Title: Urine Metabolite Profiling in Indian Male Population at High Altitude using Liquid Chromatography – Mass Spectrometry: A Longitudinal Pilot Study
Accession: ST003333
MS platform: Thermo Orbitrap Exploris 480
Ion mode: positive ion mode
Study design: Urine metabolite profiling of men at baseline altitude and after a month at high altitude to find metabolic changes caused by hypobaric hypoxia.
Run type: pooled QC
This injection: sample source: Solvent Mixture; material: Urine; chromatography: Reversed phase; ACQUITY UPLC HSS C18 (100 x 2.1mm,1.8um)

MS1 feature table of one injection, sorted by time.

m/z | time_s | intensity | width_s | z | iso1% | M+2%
161.1076 | 293 | 3.3e6 | 5 | - | - | -
326.1603 | 293 | 3.2e6 | 5 | - | - | -
567.2671 | 293 | 2.8e6 | 5 | - | - | -
390.1952 | 293 | 2.7e6 | 6 | - | - | -
231.1344 | 293 | 2.5e6 | 5 | - | - | -
925.4495 | 293 | 1.9e6 | 5 | - | - | -
162.0413 | 293 | 1.8e6 | 4 | - | - | -
344.2074 | 294 | 1.6e7 | 6 | 1 | 18 | -
269.1501 | 294 | 8.3e6 | 5 | 1 | 15 | -
257.1501 | 294 | 7.7e6 | 5 | - | - | -
184.0607 | 294 | 4.4e6 | 5 | - | - | -
302.1604 | 294 | 3.5e6 | 6 | - | - | -
317.1236 | 294 | 3.4e6 | 5 | - | - | -
473.1862 | 294 | 3.2e6 | 4 | - | - | -
270.1341 | 294 | 2.7e6 | 5 | - | - | -
141.0912 | 294 | 1.9e6 | 7 | - | - | -
267.1344 | 294 | 1.8e6 | 8 | - | - | -
593.1921 | 295 | 8.0e6 | 5 | 1 | 31 | -
725.2201 | 295 | 5.7e6 | 4 | - | - | -
453.1625 | 295 | 4.5e6 | 4 | - | - | -
192.1056 | 295 | 2.5e6 | 5 | - | - | -
426.1451 | 295 | 2.4e6 | 4 | - | - | -
165.1389 | 295 | 2.1e6 | 5 | - | - | -
295.0751 | 296 | 1.5e7 | 4 | 1 | 14 | -
271.0752 | 296 | 1.1e7 | 5 | 1 | 12 | -
146.0602 | 296 | 8.2e6 | 3 | 1 | 17 | -
314.1815 | 296 | 8.1e6 | 4 | - | - | -
368.1380 | 296 | 7.4e6 | 4 | 1 | 21 | -
152.0709 | 296 | 6.0e6 | 34 | 1 | 9 | -
297.1549 | 296 | 5.6e6 | 5 | - | - | -
358.1438 | 296 | 5.2e6 | 5 | 1 | 15 | -
225.0696 | 296 | 4.8e6 | 5 | - | - | -
166.0323 | 296 | 4.8e6 | 5 | - | - | -
319.1367 | 296 | 4.8e6 | 5 | - | - | -
647.1460 | 296 | 4.3e6 | 4 | - | - | -
162.0549 | 296 | 3.3e6 | 5 | - | - | -
309.1086 | 296 | 3.2e6 | 5 | - | - | -
625.1637 | 296 | 3.2e6 | 4 | - | - | -
351.0417 | 296 | 3.1e6 | 5 | - | - | -
438.0975 | 296 | 3.0e6 | 4 | 1 | 32 | -
342.2129 | 296 | 2.7e6 | 4 | - | - | -
305.1864 | 296 | 2.7e6 | 4 | - | - | -
325.1511 | 296 | 2.6e6 | 4 | - | - | -
140.0170 | 296 | 2.6e6 | 4 | - | - | -
253.0646 | 296 | 2.5e6 | 4 | - | - | -
167.1545 | 296 | 2.4e6 | 4 | - | - | -
434.1666 | 296 | 2.3e6 | 4 | - | - | -
269.0595 | 296 | 2.2e6 | 5 | - | - | -
391.1619 | 296 | 2.2e6 | 5 | - | - | -
502.1288 | 297 | 5.7e6 | 4 | - | - | -
328.1032 | 297 | 5.7e6 | 5 | 1 | 19 | -
197.1288 | 297 | 5.2e6 | 5 | 1 | 14 | -
360.2023 | 297 | 3.4e6 | 5 | 1 | 15 | -
295.1657 | 297 | 2.7e6 | 5 | - | - | -
171.1019 | 297 | 2.5e6 | 6 | - | - | -
388.1247 | 297 | 1.9e6 | 4 | - | - | -
196.0608 | 297 | 1.9e6 | 5 | - | - | -
327.0507 | 298 | 1.2e7 | 5 | 1 | 12 | 16
233.1288 | 298 | 9.1e6 | 5 | 1 | 12 | -
346.2230 | 298 | 8.7e6 | 5 | 1 | 24 | -
441.1513 | 298 | 7.3e6 | 5 | - | - | -
311.0702 | 298 | 3.9e6 | 5 | - | - | -
342.2394 | 298 | 3.1e6 | 5 | - | - | -
153.0913 | 298 | 3.1e6 | 6 | - | - | -
210.1129 | 298 | 3.0e6 | 5 | - | - | -
286.1400 | 298 | 2.3e6 | 7 | - | - | -
217.1074 | 298 | 2.2e6 | 11 | - | - | -
164.0201 | 298 | 2.0e6 | 5 | - | - | -
199.0968 | 298 | 1.8e6 | 11 | - | - | -
493.2819 | 299 | 1.1e7 | 4 | - | - | -
304.1760 | 299 | 1.0e7 | 5 | 1 | 13 | -
670.2173 | 299 | 5.4e6 | 4 | 1 | 37 | -
266.1140 | 299 | 4.5e6 | 5 | - | - | -
249.0874 | 299 | 3.4e6 | 5 | - | - | -
248.1419 | 299 | 3.1e6 | 5 | - | - | -
227.1030 | 299 | 3.1e6 | 6 | - | - | -
170.0603 | 299 | 2.7e6 | 6 | 1 | 18 | -
257.1864 | 300 | 1.1e7 | 4 | - | - | -
326.0876 | 300 | 9.0e6 | 5 | - | - | -
490.1288 | 300 | 4.3e6 | 4 | - | - | -
166.1229 | 300 | 3.8e6 | 4 | - | - | -
380.1922 | 300 | 3.0e6 | 8 | - | - | -
144.0446 | 300 | 1.9e6 | 5 | - | - | -
185.0712 | 300 | 1.7e6 | 5 | - | - | -
409.2342 | 301 | 1.2e7 | 8 | 1 | 19 | -
480.1543 | 301 | 9.2e6 | 5 | - | - | -
333.1162 | 301 | 8.2e6 | 4 | - | - | -
232.1184 | 301 | 4.7e6 | 5 | - | - | -
300.1447 | 301 | 4.4e6 | 4 | - | - | -
330.1189 | 301 | 4.3e6 | 5 | - | - | -
420.1874 | 301 | 3.4e6 | 8 | 1 | 19 | -
215.0918 | 301 | 2.5e6 | 6 | - | - | -
291.1708 | 301 | 2.4e6 | 4 | - | - | -
261.0909 | 301 | 2.2e6 | 7 | - | - | -
328.1760 | 301 | 2.1e6 | 4 | - | - | -
338.1276 | 301 | 2.0e6 | 6 | - | - | -
438.1979 | 301 | 1.9e6 | 7 | - | - | -
258.6630 | 301 | 1.8e6 | 3 | - | - | -
241.1076 | 301 | 1.7e6 | 13 | - | - | -
328.1608 | 302 | 9.3e6 | 5 | - | - | -
